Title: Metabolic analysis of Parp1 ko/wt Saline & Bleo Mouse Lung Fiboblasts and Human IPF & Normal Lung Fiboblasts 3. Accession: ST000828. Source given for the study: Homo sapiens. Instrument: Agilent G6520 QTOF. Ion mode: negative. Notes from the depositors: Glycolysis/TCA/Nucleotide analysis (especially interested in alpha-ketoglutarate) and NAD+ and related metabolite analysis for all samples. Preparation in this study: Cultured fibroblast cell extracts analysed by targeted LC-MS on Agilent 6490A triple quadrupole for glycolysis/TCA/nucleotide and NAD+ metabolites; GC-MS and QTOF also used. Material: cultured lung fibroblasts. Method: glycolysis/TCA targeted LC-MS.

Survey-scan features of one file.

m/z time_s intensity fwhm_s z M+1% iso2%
941.009 1769 8.9e2 10 - - -
209.933 1769 7.8e2 47 - - -
725.499 1769 7.7e2 12 2 73 -
723.492 1770 7.7e2 8 - - -
305.021 1771 8.1e2 13 - - -
271.083 1772 7.7e2 15 - - -
242.219 1772 6.7e2 22 - - -
258.920 1773 1.4e3 165 - - -
435.086 1774 6.3e2 17 - - -
693.966 1775 6.7e2 12 - - -
935.964 1776 9.2e2 5 - - -
347.012 1776 8.6e2 10 - - -
113.021 1776 6.1e2 30 - - -
709.944 1776 6.0e2 49 - - -
177.038 1777 1.1e3 36 - - -
209.067 1778 6.5e2 11 - - -
250.035 1779 7.3e2 14 - - -
225.081 1779 7.2e2 10 - - -
265.147 1780 1.3e3 17 - - -
271.156 1780 7.3e2 18 - - -
192.957 1780 6.0e2 41 - - -
286.912 1781 1.5e3 21 - - -
325.185 1781 6.9e2 10 - - -
298.998 1781 6.3e2 8 - - -
288.909 1782 8.5e2 47 - - -
92.927 1782 7.0e2 39 - - -
357.933 1782 6.8e2 11 - - -
281.248 1783 1.2e3 39 - - -
724.985 1784 1.0e3 53 - - -
135.893 1784 8.9e2 31 - - -
112.985 1784 7.3e2 41 - - -
435.079 1784 6.8e2 21 - - -
723.481 1785 1.0e3 73 - - -
339.026 1785 7.4e2 28 - - -
316.060 1786 6.9e2 26 - - -
199.169 1787 9.9e2 53 - - -
325.015 1787 9.4e2 31 - - -
208.069 1788 1.5e3 31 - - -
195.902 1788 7.8e2 21 - - -
174.954 1788 7.8e2 24 - - -
130.088 1789 6.2e2 21 - - -
174.988 1790 8.7e2 14 - - -
608.103 1790 6.8e2 17 - - -
209.063 1790 5.9e2 10 - - -
277.047 1791 6.4e2 7 - - -
176.044 1792 1.7e3 100 - - -
152.933 1792 7.0e2 59 - - -
176.894 1792 6.3e2 35 - - -
195.032 1793 8.0e2 55 - - -
151.052 1793 6.6e2 57 - - -
129.091 1794 8.9e2 105 - - -
274.050 1795 1.3e3 18 - - -
325.184 1795 7.7e2 38 - - -
253.216 1796 1.5e3 164 - - -
286.910 1796 1.3e3 56 - - -
339.033 1797 8.3e2 25 - - -
271.088 1797 6.1e2 10 - - -
223.019 1797 5.9e2 11 - - -
345.087 1798 8.7e2 27 - - -
183.005 1798 8.0e2 26 - - -
715.974 1798 7.8e2 43 - - -
305.025 1798 7.4e2 9 - - -
603.959 1798 6.6e2 24 - - -
994.029 1799 7.3e2 33 - - -
177.038 1800 8.0e2 12 - - -
242.217 1800 6.6e2 27 - - -
208.072 1801 1.3e3 9 - - -
293.178 1803 1.2e3 29 - - -
274.052 1803 1.2e3 13 - - -
271.158 1803 7.4e2 21 - - -
305.247 1803 7.3e2 35 - - -
298.999 1803 6.5e2 10 - - -
417.071 1804 9.5e2 64 - - -
262.061 1804 6.8e2 37 - - -
309.172 1804 6.1e2 7 - - -
284.266 1805 1.7e3 33 - - -
209.068 1807 8.2e2 12 - - -
173.955 1808 9.5e2 21 - - -
299.003 1808 8.4e2 15 - - -
195.031 1808 7.5e2 8 - - -
208.070 1809 1.5e3 63 - - -
281.247 1809 1.4e3 122 - - -
263.051 1809 1.2e3 14 - - -
177.039 1809 8.3e2 38 - - -
897.015 1811 1.1e3 5 - - -
176.988 1811 1.0e3 50 - - -
935.967 1811 9.8e2 9 - - -
725.506 1811 8.9e2 35 - - -
347.009 1811 8.4e2 51 - - -
174.989 1811 8.3e2 15 - - -
593.974 1811 7.6e2 16 - - -
345.012 1811 6.6e2 11 - - -
691.974 1812 1.7e3 55 - - -
785.977 1812 1.0e3 7 - - -
121.032 1812 9.6e2 26 - - -
603.958 1812 8.3e2 42 - - -
1046.008 1812 8.2e2 43 - - -
113.021 1812 8.1e2 24 - - -
999.015 1812 8.0e2 8 - - -
242.174 1812 7.1e2 11 - - -
796.022 1812 7.0e2 8 - - -
723.977 1812 7.0e2 58 - - -
387.018 1812 6.6e2 15 - - -
263.055 1813 1.3e3 18 - - -
325.012 1813 9.2e2 17 - - -
150.934 1813 8.2e2 24 - - -
269.245 1813 7.7e2 52 - - -
223.018 1813 6.1e2 27 - - -
724.487 1814 1.1e3 62 - - -
271.083 1814 7.5e2 18 - - -
726.522 1815 6.2e2 11 - - -
112.984 1817 9.1e2 24 - - -
211.064 1818 6.5e2 15 - - -
305.016 1819 7.3e2 13 - - -
116.968 1820 9.6e2 8 - - -
174.955 1821 8.1e2 14 - - -
711.976 1822 6.9e2 10 - - -
210.932 1823 1.7e3 5 - - -
174.951 1824 6.0e2 13 - - -
250.039 1826 7.7e2 49 - - -
339.028 1826 7.3e2 19 - - -
116.927 1827 8.4e2 28 - - -
299.001 1827 8.0e2 6 - - -
129.091 1829 1.1e3 43 - - -
325.019 1829 8.3e2 24 - - -
176.985 1829 6.5e2 12 - - -
269.249 1830 7.3e2 13 - - -
435.078 1830 6.4e2 15 - - -
136.934 1832 8.1e2 33 - - -
345.088 1832 7.9e2 29 - - -
265.144 1832 7.6e2 10 - - -
242.216 1832 6.1e2 21 - - -
225.079 1832 5.9e2 37 - - -
173.955 1834 8.1e2 23 - - -
711.471 1834 6.0e2 14 2 118 -
281.249 1835 1.3e3 11 - - -
305.020 1835 1.0e3 36 - - -
223.020 1836 8.3e2 20 - - -
269.244 1836 7.7e2 14 - - -
347.013 1836 6.7e2 11 - - -
897.016 1837 1.4e3 3 - - -
693.969 1837 1.3e3 22 - - -
235.181 1837 1.2e3 22 - - -
715.974 1837 1.1e3 6 - - -
150.935 1837 9.1e2 18 - - -
828.987 1837 7.4e2 42 - - -
692.979 1837 6.3e2 9 - - -
989.023 1837 6.3e2 8 - - -
345.009 1837 6.3e2 28 - - -
962.991 1837 6.0e2 15 - - -
757.980 1838 6.5e2 37 - - -
725.508 1839 9.2e2 22 1 50 -
130.087 1839 7.7e2 14 - - -
211.064 1839 7.2e2 19 - - -
183.006 1839 6.1e2 9 - - -
174.957 1839 6.0e2 13 - - -
248.043 1840 1.7e3 147 - - -
265.148 1841 8.0e2 28 - - -
177.040 1841 6.8e2 5 - - -
195.035 1841 6.0e2 15 - - -
339.030 1842 6.2e2 38 - - -
858.977 1842 6.0e2 9 - - -
197.806 1845 5.9e2 25 - - -
271.086 1846 9.4e2 36 - - -
325.014 1846 9.3e2 18 - - -
711.477 1846 7.7e2 144 - - -
305.244 1847 6.5e2 11 - - -
250.037 1848 8.9e2 24 - - -
693.976 1848 7.5e2 6 - - -
423.091 1848 7.2e2 26 - - -
303.233 1848 6.3e2 17 - - -
242.175 1848 6.3e2 15 - - -
345.086 1849 7.8e2 11 - - -
723.978 1849 7.8e2 71 2 132 -
174.990 1850 8.7e2 10 - - -
347.010 1850 6.7e2 7 - - -
173.959 1850 6.7e2 17 - - -
263.053 1851 1.4e3 37 - - -
435.081 1851 8.5e2 74 - - -
305.018 1851 7.8e2 10 - - -
345.092 1851 6.6e2 14 - - -
1008.000 1852 1.2e3 76 - - -
173.956 1852 7.6e2 18 - - -
303.228 1852 5.9e2 17 - - -
235.179 1853 1.3e3 29 - - -
357.932 1854 6.2e2 18 - - -
209.065 1855 6.4e2 10 - - -
225.078 1856 6.6e2 20 - - -
115.075 1857 1.6e3 78 - - -
725.991 1857 6.3e2 47 - - -
121.033 1858 1.4e3 25 - - -
312.908 1858 7.4e2 36 - - -
211.066 1858 6.0e2 19 - - -
417.072 1859 7.9e2 42 - - -
999.016 1859 7.4e2 46 - - -
177.037 1860 9.0e2 21 - - -
325.018 1860 8.6e2 9 - - -
223.022 1860 6.1e2 16 - - -
176.990 1861 7.3e2 11 - - -
269.244 1862 8.9e2 21 - - -
